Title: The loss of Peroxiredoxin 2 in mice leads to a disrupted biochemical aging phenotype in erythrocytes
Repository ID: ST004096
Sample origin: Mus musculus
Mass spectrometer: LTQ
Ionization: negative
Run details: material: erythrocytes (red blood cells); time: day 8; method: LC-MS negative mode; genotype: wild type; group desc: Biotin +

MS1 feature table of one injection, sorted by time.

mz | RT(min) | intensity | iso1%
454.9 | 4.47 | 1.7e3 | -
529.4 | 4.47 | 1.6e3 | -
550.6 | 4.47 | 1.4e3 | -
389.8 | 4.47 | 1.4e3 | -
555.6 | 4.47 | 1.4e3 | -
502.4 | 4.47 | 2.5e3 | -
476.7 | 4.47 | 2.3e3 | -
350.8 | 4.47 | 2.2e3 | -
378.7 | 4.47 | 2.0e3 | -
409.4 | 4.47 | 1.8e3 | -
366.5 | 4.47 | 1.7e3 | -
442.9 | 4.47 | 1.5e3 | -
471.9 | 4.47 | 1.5e3 | -
451.3 | 4.47 | 1.5e3 | -
411.8 | 4.47 | 1.3e3 | -
313.5 | 4.48 | 2.8e3 | -
331.3 | 4.48 | 1.9e3 | -
321.3 | 4.48 | 1.7e3 | -
606.5 | 4.48 | 1.7e3 | -
501.6 | 4.48 | 1.7e3 | -
499.4 | 4.48 | 1.5e3 | -
390.8 | 4.48 | 1.5e3 | -
408.0 | 4.48 | 1.4e3 | -
353.4 | 4.48 | 1.4e3 | -
607.9 | 4.48 | 1.4e3 | -
413.0 | 4.49 | 2.1e3 | -
367.5 | 4.49 | 1.9e3 | -
387.1 | 4.49 | 1.9e3 | -
434.8 | 4.49 | 1.4e3 | -
733.2 | 4.49 | 1.4e3 | -
658.6 | 4.49 | 1.4e3 | -
538.9 | 4.49 | 1.3e3 | -
377.3 | 4.49 | 1.3e3 | -
440.5 | 4.50 | 5.6e3 | -
359.0 | 4.50 | 2.2e3 | 33
340.8 | 4.50 | 1.8e3 | -
549.6 | 4.50 | 1.8e3 | -
529.1 | 4.50 | 1.7e3 | -
628.2 | 4.50 | 1.6e3 | -
522.8 | 4.50 | 1.5e3 | -
410.9 | 4.50 | 1.5e3 | -
535.7 | 4.50 | 1.5e3 | -
732.3 | 4.50 | 1.3e3 | -
250.3 | 4.50 | 4.0e3 | -
417.0 | 4.50 | 3.2e3 | -
462.4 | 4.50 | 2.3e3 | -
339.5 | 4.50 | 2.2e3 | -
478.1 | 4.50 | 2.1e3 | -
414.0 | 4.50 | 1.7e3 | -
338.1 | 4.50 | 1.6e3 | -
386.3 | 4.50 | 1.5e3 | -
474.7 | 4.51 | 2.1e3 | -
500.5 | 4.51 | 2.0e3 | -
430.8 | 4.51 | 2.0e3 | -
694.0 | 4.51 | 1.7e3 | -
568.5 | 4.51 | 1.4e3 | -
264.5 | 4.52 | 2.8e3 | -
578.0 | 4.52 | 2.6e3 | -
484.6 | 4.52 | 2.4e3 | -
372.6 | 4.52 | 2.3e3 | -
321.8 | 4.52 | 1.9e3 | -
429.9 | 4.52 | 1.8e3 | -
432.6 | 4.52 | 1.8e3 | -
435.6 | 4.52 | 1.7e3 | -
437.0 | 4.52 | 1.3e3 | -
293.1 | 4.53 | 6.9e3 | 33
329.4 | 4.53 | 3.7e3 | -
602.5 | 4.53 | 2.3e3 | -
427.7 | 4.53 | 2.3e3 | -
326.4 | 4.53 | 2.2e3 | -
368.6 | 4.53 | 1.6e3 | -
371.7 | 4.53 | 1.6e3 | -
329.8 | 4.53 | 3.8e3 | -
346.5 | 4.53 | 2.2e3 | -
434.1 | 4.53 | 2.1e3 | -
407.6 | 4.53 | 2.0e3 | -
442.4 | 4.53 | 1.9e3 | -
274.2 | 4.53 | 1.6e3 | -
419.5 | 4.53 | 1.6e3 | -
527.2 | 4.53 | 1.5e3 | -
402.4 | 4.53 | 1.4e3 | -
688.4 | 4.53 | 1.4e3 | -
457.2 | 4.54 | 1.3e4 | 35
363.5 | 4.54 | 2.3e3 | -
268.2 | 4.54 | 2.2e3 | -
339.3 | 4.54 | 2.1e3 | -
466.5 | 4.54 | 2.0e3 | -
488.5 | 4.54 | 1.7e3 | -
416.7 | 4.54 | 1.6e3 | -
671.4 | 4.54 | 1.5e3 | -
482.7 | 4.54 | 1.4e3 | -
523.2 | 4.54 | 1.3e3 | -
400.9 | 4.55 | 3.7e3 | -
196.1 | 4.55 | 3.0e3 | -
642.3 | 4.55 | 1.8e3 | -
546.1 | 4.55 | 1.8e3 | -
345.3 | 4.55 | 1.6e3 | -
474.4 | 4.55 | 1.6e3 | -
506.4 | 4.55 | 1.5e3 | -
469.1 | 4.55 | 1.5e3 | -
765.4 | 4.55 | 1.5e3 | -
532.8 | 4.55 | 1.4e3 | -
311.2 | 4.56 | 1.2e4 | -
503.9 | 4.56 | 2.4e3 | -
420.9 | 4.56 | 2.2e3 | -
537.8 | 4.56 | 1.9e3 | -
519.6 | 4.56 | 1.9e3 | -
528.2 | 4.56 | 1.6e3 | -
620.5 | 4.56 | 1.5e3 | -
530.5 | 4.56 | 1.4e3 | -
382.7 | 4.56 | 1.4e3 | -
426.4 | 4.56 | 1.4e3 | -
418.0 | 4.56 | 3.4e3 | -
396.4 | 4.56 | 2.3e3 | -
343.6 | 4.56 | 2.1e3 | -
331.3 | 4.56 | 2.0e3 | -
461.9 | 4.56 | 1.7e3 | -
404.4 | 4.56 | 1.7e3 | -
373.8 | 4.56 | 1.6e3 | -
335.5 | 4.56 | 1.4e3 | -
483.7 | 4.56 | 1.4e3 | -
174.3 | 4.57 | 1.0e4 | -
705.0 | 4.57 | 1.7e3 | -
583.5 | 4.57 | 1.6e3 | -
353.1 | 4.57 | 1.5e3 | -
389.1 | 4.57 | 1.3e3 | -
781.6 | 4.57 | 1.3e3 | -
122.4 | 4.58 | 1.2e4 | -
704.6 | 4.58 | 2.9e3 | -
511.8 | 4.58 | 2.1e3 | 43
579.2 | 4.58 | 1.8e3 | -
527.6 | 4.58 | 1.7e3 | -
351.2 | 4.58 | 1.5e3 | -
454.4 | 4.58 | 1.4e3 | -
326.0 | 4.59 | 2.4e3 | -
354.8 | 4.59 | 2.3e3 | -
524.7 | 4.59 | 2.2e3 | -
624.3 | 4.59 | 1.8e3 | -
546.7 | 4.59 | 1.8e3 | -
408.0 | 4.59 | 1.6e3 | -
260.1 | 4.59 | 1.5e3 | -
399.7 | 4.59 | 1.4e3 | -
719.1 | 4.59 | 1.3e3 | -
500.8 | 4.59 | 1.3e3 | -
316.7 | 4.59 | 5.9e3 | -
524.3 | 4.59 | 3.1e3 | -
673.4 | 4.59 | 2.5e3 | 65
446.4 | 4.59 | 1.8e3 | -
540.5 | 4.59 | 1.7e3 | -
291.2 | 4.59 | 1.7e3 | -
623.1 | 4.59 | 1.5e3 | -
394.1 | 4.59 | 1.4e3 | -
202.2 | 4.60 | 3.3e3 | -
367.9 | 4.60 | 2.1e3 | -
315.5 | 4.60 | 2.0e3 | -
306.2 | 4.60 | 2.0e3 | -
385.9 | 4.60 | 1.7e3 | -
323.0 | 4.60 | 1.7e3 | -
494.4 | 4.60 | 1.6e3 | -
413.7 | 4.60 | 1.5e3 | -
713.3 | 4.60 | 1.5e3 | -
672.8 | 4.61 | 4.1e3 | -
632.1 | 4.61 | 2.9e3 | -
502.7 | 4.61 | 2.6e3 | -
362.6 | 4.61 | 2.4e3 | -
476.7 | 4.61 | 2.1e3 | -
336.0 | 4.61 | 1.9e3 | -
331.7 | 4.61 | 1.8e3 | -
378.3 | 4.61 | 1.8e3 | -
412.6 | 4.61 | 1.8e3 | -
332.4 | 4.61 | 1.6e3 | -
337.1 | 4.61 | 1.5e3 | -
489.7 | 4.61 | 1.3e3 | -
456.7 | 4.62 | 3.2e3 | -
262.2 | 4.62 | 3.2e3 | -
343.1 | 4.62 | 2.6e3 | -
350.4 | 4.62 | 2.3e3 | -
322.5 | 4.62 | 2.0e3 | -
515.8 | 4.62 | 1.7e3 | -
388.3 | 4.62 | 1.6e3 | -
380.9 | 4.62 | 1.5e3 | -
472.0 | 4.62 | 1.4e3 | -
349.1 | 4.62 | 1.4e3 | -
410.6 | 4.62 | 1.4e3 | -
328.8 | 4.62 | 5.1e3 | -
321.4 | 4.62 | 2.2e3 | -
325.0 | 4.62 | 1.9e3 | -
394.7 | 4.62 | 1.7e3 | -
478.8 | 4.62 | 1.7e3 | -
666.4 | 4.62 | 1.5e3 | -
386.3 | 4.62 | 1.4e3 | -
754.6 | 4.62 | 1.4e3 | -
858.9 | 4.63 | 6.2e3 | 49
329.5 | 4.63 | 3.6e3 | -
192.1 | 4.63 | 2.4e3 | -
402.3 | 4.63 | 2.0e3 | -
433.0 | 4.63 | 1.8e3 | -
474.0 | 4.63 | 1.6e3 | -
452.2 | 4.63 | 1.5e3 | -
508.0 | 4.63 | 1.3e3 | -
